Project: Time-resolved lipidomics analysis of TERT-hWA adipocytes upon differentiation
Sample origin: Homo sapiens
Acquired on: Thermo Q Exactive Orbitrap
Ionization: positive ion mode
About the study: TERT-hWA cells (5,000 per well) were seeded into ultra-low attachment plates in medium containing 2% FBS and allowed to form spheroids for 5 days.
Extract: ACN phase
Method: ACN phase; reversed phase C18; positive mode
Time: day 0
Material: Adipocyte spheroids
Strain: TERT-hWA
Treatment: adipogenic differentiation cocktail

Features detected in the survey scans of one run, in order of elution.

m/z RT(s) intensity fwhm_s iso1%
310.2225 44 3.3e5 16 -
352.8976 46 1.2e7 8 -
342.8688 46 1.1e7 8 -
410.8564 46 9.2e6 8 -
420.8852 46 8.6e6 8 -
284.9102 46 8.4e6 8 -
274.8814 46 8.4e6 8 -
362.9264 46 7.4e6 8 -
294.9391 46 7.4e6 8 -
344.8658 46 7.2e6 8 -
261.1310 46 7.2e6 8 -
412.8533 46 6.1e6 8 -
478.8440 46 5.6e6 8 -
305.1572 46 4.2e6 8 -
354.8945 46 4.1e6 8 -
430.9141 46 4.1e6 8 -
488.8728 46 4.0e6 8 -
480.8410 46 3.5e6 8 -
286.9073 46 2.8e6 8 -
546.8315 46 2.8e6 8 -
422.8821 46 2.6e6 8 -
404.8214 46 2.1e6 8 -
349.1834 46 1.9e6 8 -
556.8602 46 1.9e6 11 -
614.8188 46 1.7e6 11 -
498.9017 46 1.7e6 11 -
490.8696 46 1.5e6 11 -
344.2280 46 1.3e6 11 -
393.2096 46 1.2e6 8 -
388.2544 46 9.5e5 11 -
437.2363 46 9.0e5 8 -
432.2809 46 8.2e5 13 -
481.2623 46 6.6e5 8 -
476.3069 46 6.1e5 11 -
520.3330 46 4.6e5 8 -
634.8762 46 2.8e5 11 -
564.3595 46 2.7e5 11 -
470.1442 46 2.2e5 8 -
363.1629 46 2.2e5 11 -
300.2019 49 1.1e6 11 -
289.1260 49 9.4e5 8 -
275.1466 49 8.5e5 8 -
256.1756 49 6.1e5 11 -
259.1153 49 4.1e5 11 -
283.1753 49 4.1e5 11 -
310.9128 49 3.5e5 11 -
378.9002 49 3.1e5 11 -
606.4067 49 2.9e5 8 -
650.4324 49 2.4e5 8 -
453.3439 49 2.2e5 13 -
457.2776 49 2.1e5 19 -
280.1737 49 2.1e5 13 -
340.2596 49 2.0e5 8 -
273.1674 52 3.3e6 11 12
321.1310 52 3.0e6 11 16
267.1569 52 1.8e6 16 -
299.1491 52 1.8e6 8 15
257.2226 52 1.4e6 8 -
367.1325 52 1.1e6 8 -
331.2093 52 9.3e5 8 -
257.1362 52 7.3e5 13 -
316.1756 52 7.2e5 8 -
337.1049 52 6.3e5 8 -
301.1411 52 5.9e5 21 19
285.1675 52 5.2e5 8 -
259.1518 52 3.9e5 13 -
335.1253 52 3.3e5 21 -
344.2072 52 3.3e5 19 -
284.2070 52 3.1e5 16 -
346.1838 52 3.1e5 8 -
251.1257 52 3.0e5 16 -
309.1674 52 2.8e5 11 -
317.1733 52 2.7e5 8 -
351.0995 52 2.5e5 27 -
283.1309 52 2.3e5 8 -
255.1206 52 2.3e5 8 -
253.1412 52 2.1e5 19 -
298.2228 52 2.0e5 11 -
295.1524 52 1.9e5 27 -
289.1413 52 1.7e5 8 -
299.1104 54 1.7e6 11 -
269.1362 54 1.5e6 11 -
251.1856 54 1.1e6 11 -
255.1570 54 6.5e5 11 -
268.2121 54 4.6e5 8 -
252.2172 54 4.4e5 8 -
277.1285 54 3.9e5 16 -
384.2959 54 3.8e5 8 -
266.1730 54 3.1e5 8 -
315.1780 54 2.9e5 16 -
265.1415 54 2.6e5 19 -
293.1726 54 2.2e5 16 -
271.1518 54 2.0e5 16 -
264.1809 54 1.9e5 16 -
261.1103 57 2.6e6 11 13
265.1889 57 2.6e6 8 -
451.1650 57 9.4e5 11 -
468.1917 57 8.5e5 11 -
473.1472 57 3.9e5 11 -
330.1525 57 3.7e5 8 -
377.2300 57 2.3e5 13 -
281.1728 57 1.7e5 16 -
299.2695 60 2.0e6 8 -
279.0935 60 6.7e5 11 15
379.2457 60 6.5e5 14 -
299.1830 60 2.7e5 13 -
277.1775 62 1.0e6 11 -
323.1466 62 6.7e5 8 -
300.2535 62 4.9e5 13 -
317.1360 62 4.0e5 8 -
272.1857 62 3.4e5 11 -
293.1514 62 3.1e5 13 -
300.2168 62 2.1e5 16 -
258.2066 62 1.8e5 16 -
460.2697 65 3.4e7 14 29
437.1937 65 3.8e6 11 27
453.1679 65 3.5e6 11 -
327.0081 65 1.7e6 11 -
318.1912 65 1.7e6 11 -
329.0051 65 1.7e6 11 -
372.0661 65 1.1e6 8 -
374.0630 65 1.0e6 8 -
375.3371 65 5.6e5 8 -
331.0022 65 5.2e5 11 -
346.2224 65 4.6e5 11 -
360.0876 65 3.3e5 16 -
301.1646 65 3.1e5 11 -
455.1662 65 2.3e5 8 -
503.3109 65 1.9e5 8 -
340.2117 65 1.8e5 11 -
432.2385 68 2.3e7 11 27
415.2118 68 1.1e7 11 27
337.1047 68 1.3e6 8 -
446.2540 68 8.9e5 11 24
360.1807 68 8.9e5 8 -
332.1494 68 8.3e5 8 -
488.3007 68 4.2e5 11 -
271.1883 68 3.7e5 11 -
281.1385 68 3.7e5 11 -
474.2851 68 3.6e5 11 -
502.3168 68 2.5e5 11 -
266.2327 68 2.2e5 8 -
294.2641 68 1.9e5 8 -
516.3330 68 1.8e5 11 -
321.2426 73 7.7e5 14 21
384.3111 73 5.4e5 14 22
361.2349 73 4.3e5 19 -
338.2690 73 2.0e5 16 -
356.2796 73 2.0e5 19 -
303.2319 73 1.8e5 16 -
432.2513 76 1.8e7 11 23
387.1934 76 8.3e6 11 21
404.2200 76 5.3e6 11 21
409.1754 76 4.9e6 11 23
425.1494 76 2.1e6 11 21
458.2476 76 7.7e5 11 21
290.2692 76 7.0e5 14 16
343.2957 76 6.2e5 11 18
450.2021 76 3.8e5 8 -
418.2355 76 3.6e5 11 -
324.2747 76 3.0e5 8 -
307.2480 76 2.6e5 8 -
457.2515 76 2.2e5 8 -
272.2586 79 5.8e5 14 20
271.1695 79 3.3e5 11 -
257.0997 79 2.2e5 8 -
259.1154 79 1.7e5 8 -
354.2853 81 8.8e6 11 18
372.1363 81 2.0e6 11 20
327.0783 81 1.5e6 11 19
382.3167 81 9.0e5 8 21
344.1049 81 3.6e5 11 -
304.3002 84 4.8e5 11 21
332.2798 84 2.4e5 14 21
352.2849 84 1.7e5 22 -
360.3111 87 2.8e5 14 24
320.2071 90 2.0e6 14 15
348.2384 90 1.6e6 14 18
325.1625 90 7.5e5 11 14
341.1365 90 5.1e5 11 -
294.2068 92 2.1e6 11 -
322.2380 92 2.0e6 11 -
388.2123 92 1.4e6 11 22
343.1544 92 5.8e5 11 -
360.1809 92 4.8e5 11 22
365.1363 92 4.1e5 11 -
386.1518 95 2.4e5 11 -
311.1833 95 2.2e5 11 -
313.2850 98 1.1e6 8 18
267.1957 98 1.0e6 11 17
312.2535 98 4.8e5 11 20
265.2165 98 2.1e5 11 -
358.3425 98 2.0e5 8 -
358.2015 100 5.5e7 8 22
313.1435 100 3.9e7 8 21
335.1255 100 1.5e7 8 20
351.0996 100 6.9e6 8 20
330.1702 100 1.1e6 8 24
344.1859 100 8.5e5 8 23
386.2329 100 2.8e5 8 -
